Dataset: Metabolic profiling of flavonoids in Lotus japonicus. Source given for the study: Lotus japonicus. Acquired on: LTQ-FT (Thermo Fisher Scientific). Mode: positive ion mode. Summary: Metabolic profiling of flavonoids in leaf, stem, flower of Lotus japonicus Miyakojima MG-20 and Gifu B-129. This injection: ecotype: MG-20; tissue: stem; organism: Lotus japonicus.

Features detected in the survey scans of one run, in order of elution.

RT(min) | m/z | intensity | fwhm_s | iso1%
23.53 | 841.2001 | 9.7e3 | 9 | -
23.55 | 780.3253 | 3.4e4 | 8 | 35
23.56 | 382.2070 | 2.5e4 | 10 | 14
23.58 | 387.1624 | 3.8e4 | 9 | 20
23.60 | 751.3353 | 1.5e4 | 7 | 41
23.63 | 309.9975 | 1.5e4 | 15 | -
23.63 | 271.1877 | 1.5e4 | 7 | -
23.63 | 260.1126 | 1.2e4 | 12 | -
23.65 | 376.0379 | 2.7e4 | 53 | -
23.66 | 591.1492 | 2.7e4 | 10 | 35
23.77 | 346.1315 | 1.7e4 | 5 | 19
23.82 | 841.1998 | 1.4e4 | 7 | 47
23.83 | 249.2058 | 1.4e4 | 22 | -
23.85 | 467.1885 | 9.3e3 | 10 | -
23.87 | 414.1392 | 1.5e4 | 9 | -
23.87 | 427.1572 | 1.0e4 | 9 | 23
23.87 | 540.9465 | 8.7e3 | 72 | -
23.90 | 235.1803 | 1.7e4 | 22 | 18
23.90 | 279.1549 | 1.2e4 | 19 | -
23.90 | 593.3073 | 1.0e4 | 11 | 78
23.92 | 593.4745 | 1.4e4 | 14 | -
23.92 | 711.9678 | 9.2e3 | 14 | -
23.92 | 416.1526 | 8.7e3 | 9 | -
23.95 | 260.1126 | 1.4e4 | 19 | -
23.97 | 711.7673 | 8.5e3 | 16 | -
24.03 | 522.1815 | 3.3e4 | 9 | 26
24.03 | 899.2019 | 2.7e4 | 11 | 46
24.03 | 527.1368 | 2.0e4 | 10 | 26
24.03 | 309.9975 | 1.4e4 | 13 | -
24.08 | 449.1076 | 2.2e4 | 7 | 21
24.08 | 611.1604 | 8.3e3 | 7 | 31
24.10 | 386.6071 | 1.2e4 | 7 | 35
24.15 | 540.6119 | 1.2e4 | 63 | -
24.17 | 235.1803 | 1.8e4 | 20 | 16
24.17 | 260.1127 | 1.4e4 | 18 | -
24.18 | 308.0004 | 1.8e4 | 9 | -
24.22 | 271.1877 | 2.0e4 | 34 | -
24.27 | 635.3267 | 1.1e4 | 8 | -
24.29 | 635.1262 | 1.5e4 | 12 | -
24.30 | 376.0379 | 2.7e4 | 25 | -
